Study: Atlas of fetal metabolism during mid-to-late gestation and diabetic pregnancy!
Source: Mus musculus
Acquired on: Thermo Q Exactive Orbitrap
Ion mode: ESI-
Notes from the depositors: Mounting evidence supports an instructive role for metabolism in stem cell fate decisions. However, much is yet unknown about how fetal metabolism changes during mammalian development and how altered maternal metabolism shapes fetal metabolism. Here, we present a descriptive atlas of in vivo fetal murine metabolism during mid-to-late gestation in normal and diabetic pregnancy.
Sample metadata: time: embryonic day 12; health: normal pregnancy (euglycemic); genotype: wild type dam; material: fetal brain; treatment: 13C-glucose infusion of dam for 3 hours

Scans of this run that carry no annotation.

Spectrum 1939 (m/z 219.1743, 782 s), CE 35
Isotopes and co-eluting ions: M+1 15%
+ (up to 5%)	219.0755 / 219.0984 / 219.1309 / 219.2085 / 219.2629
++++ (over 60%)	219.1743

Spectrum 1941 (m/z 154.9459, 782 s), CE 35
+ (up to 5%)	52.9960 / 53.9431 / 56.0307 / 105.9946 / 130.0066
++++ (over 60%)	154.9461

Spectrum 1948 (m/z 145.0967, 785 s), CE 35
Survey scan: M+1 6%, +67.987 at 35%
+ (up to 5%)	60.9918 / 121.9825 / 125.9905
++ (5 to 25%)	83.0487 / 100.9841 / 101.0592 / 102.0541
+++ (25 to 60%)	56.9944
++++ (over 60%)	145.0967

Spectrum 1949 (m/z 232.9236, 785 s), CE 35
+ (up to 5%)	80.0788 / 83.0443 / 99.1350
++ (5 to 25%)	83.0487
++++ (over 60%)	214.9130 / 232.9236

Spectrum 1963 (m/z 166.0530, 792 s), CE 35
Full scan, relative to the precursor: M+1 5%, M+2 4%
+ (up to 5%)	56.9944 / 60.9915 / 80.9636 / 122.0233 / 122.0312 / 122.9662 / 140.9763
++ (5 to 25%)	68.9943
+++ (25 to 60%)	79.9558
++++ (over 60%)	166.0529

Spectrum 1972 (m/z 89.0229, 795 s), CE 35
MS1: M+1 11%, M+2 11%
+ (up to 5%)	57.4226 / 63.3478 / 87.0073
++++ (over 60%)	89.0229

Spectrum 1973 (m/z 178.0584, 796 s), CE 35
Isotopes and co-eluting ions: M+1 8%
+++ (25 to 60%)	78.9575 / 94.9914 / 117.0190 / 148.0581 / 151.1687
++++ (over 60%)	87.0072 / 90.9218 / 108.9324 / 134.9717 / 161.0443

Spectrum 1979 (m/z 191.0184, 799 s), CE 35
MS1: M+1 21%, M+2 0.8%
+ (up to 5%)	57.0330 / 71.0123 / 86.0311 / 88.0107 / 101.0225 / 130.0210 / 191.0184
++ (5 to 25%)	112.0105 / 129.0179
+++ (25 to 60%)	85.0279
++++ (over 60%)	87.0073 / 111.0073

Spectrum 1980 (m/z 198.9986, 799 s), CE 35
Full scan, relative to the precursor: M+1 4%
+ (up to 5%)	78.9577 / 115.1406 / 128.9543 / 129.0326 / 130.9911 / 154.9587 / 176.9405 / 180.9423
++ (5 to 25%)	58.9924 / 146.9861
+++ (25 to 60%)	68.9942
++++ (over 60%)	128.9953

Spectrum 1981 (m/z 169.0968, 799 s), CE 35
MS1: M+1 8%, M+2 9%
++ (5 to 25%)	71.0123 / 78.9576 / 125.0959
++++ (over 60%)	169.0966

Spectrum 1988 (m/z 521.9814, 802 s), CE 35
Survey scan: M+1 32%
++ (5 to 25%)	62.9680 / 78.9574 / 166.0526 / 269.8026
++++ (over 60%)	158.9240

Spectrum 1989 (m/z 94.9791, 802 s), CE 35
++++ (over 60%)	76.9685 / 94.9790

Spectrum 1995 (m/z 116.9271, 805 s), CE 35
+ (up to 5%)	72.9683 / 73.0281 / 74.9922 / 100.9244
++ (5 to 25%)	60.9916 / 99.9242
++++ (over 60%)	116.9270

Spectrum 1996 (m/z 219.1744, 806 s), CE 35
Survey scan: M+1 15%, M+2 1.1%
+ (up to 5%)	78.9574
++++ (over 60%)	219.1744

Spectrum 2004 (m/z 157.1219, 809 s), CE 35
+ (up to 5%)	78.9573 / 113.0592 / 134.9713
++ (5 to 25%)	74.9923
++++ (over 60%)	90.9698 / 157.1220

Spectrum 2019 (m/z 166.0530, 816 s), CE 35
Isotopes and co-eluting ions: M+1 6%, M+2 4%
+ (up to 5%)	56.9942 / 60.9917 / 80.9636 / 122.0318 / 140.9765
++ (5 to 25%)	68.9942 / 122.9661
+++ (25 to 60%)	79.9558
++++ (over 60%)	166.0529

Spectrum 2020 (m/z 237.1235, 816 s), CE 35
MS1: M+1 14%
+ (up to 5%)	61.9867 / 78.9573 / 81.9850 / 93.9808 / 151.0047 / 205.1846
++ (5 to 25%)	166.0529 / 193.1337 / 218.9098
++++ (over 60%)	237.1234

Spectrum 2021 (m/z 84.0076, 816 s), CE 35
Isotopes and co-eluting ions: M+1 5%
++++ (over 60%)	74.6866

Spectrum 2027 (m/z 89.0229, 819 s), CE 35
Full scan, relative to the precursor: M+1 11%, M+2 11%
+ (up to 5%)	59.0125 / 73.0097 / 87.0071
++++ (over 60%)	89.0229

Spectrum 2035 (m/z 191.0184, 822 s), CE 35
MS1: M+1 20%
+ (up to 5%)	57.0330 / 71.0125 / 80.8877 / 83.0125 / 88.0104 / 101.0231 / 124.9612 / 150.9577 / 160.8560 / 164.9373 / 191.0186
++ (5 to 25%)	112.0108 / 129.0179
+++ (25 to 60%)	85.0279
++++ (over 60%)	87.0072 / 111.0073

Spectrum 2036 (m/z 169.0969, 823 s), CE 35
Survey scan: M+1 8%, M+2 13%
++ (5 to 25%)	71.0122 / 78.9575 / 101.0794 / 125.0956 / 142.1223
++++ (over 60%)	169.0971

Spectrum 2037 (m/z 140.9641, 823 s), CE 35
+ (up to 5%)	52.0732 / 56.9944 / 63.9504 / 75.9930 / 117.0393 / 140.9627
++++ (over 60%)	74.9923

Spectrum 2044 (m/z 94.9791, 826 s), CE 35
++++ (over 60%)	76.9685 / 94.9790

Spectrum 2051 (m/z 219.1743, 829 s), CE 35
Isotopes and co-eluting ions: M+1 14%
+ (up to 5%)	219.0939 / 219.2668
++++ (over 60%)	219.1743

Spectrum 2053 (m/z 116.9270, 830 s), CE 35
+ (up to 5%)	72.9681 / 74.9922
++ (5 to 25%)	60.9916 / 73.0279 / 99.9241
++++ (over 60%)	116.9270

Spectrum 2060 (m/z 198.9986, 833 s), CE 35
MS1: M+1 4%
+ (up to 5%)	78.9576 / 117.0245 / 117.8988 / 122.0386 / 128.9526 / 129.0335 / 129.9994 / 130.9912 / 132.9828 / 172.9756 / 176.9414 / 180.9417 / 180.9561 / 197.2271
++ (5 to 25%)	58.9924 / 146.9861 / 154.9585
+++ (25 to 60%)	68.9942
++++ (over 60%)	128.9953

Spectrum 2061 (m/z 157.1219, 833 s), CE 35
+ (up to 5%)	78.9575 / 86.0232 / 90.9921 / 133.0164 / 134.9712
++ (5 to 25%)	74.9921 / 113.0593
++++ (over 60%)	90.9698 / 157.1219

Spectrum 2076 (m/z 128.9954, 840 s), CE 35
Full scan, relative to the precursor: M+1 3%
+ (up to 5%)	56.9146 / 57.0332 / 78.0933
++ (5 to 25%)	85.0278
++++ (over 60%)	58.9924 / 68.9943 / 128.9953

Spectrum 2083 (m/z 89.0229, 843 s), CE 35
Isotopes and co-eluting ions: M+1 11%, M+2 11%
+ (up to 5%)	55.2103 / 57.4057 / 65.1089 / 73.0102
++++ (over 60%)	89.0229

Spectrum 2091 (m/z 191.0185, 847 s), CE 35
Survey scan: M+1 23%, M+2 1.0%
+ (up to 5%)	71.0122 / 86.0317 / 86.9856 / 88.0107 / 164.1211 / 164.9377 / 191.0187
++ (5 to 25%)	57.0331 / 112.0108 / 129.0177
+++ (25 to 60%)	85.0279
++++ (over 60%)	87.0072 / 111.0073
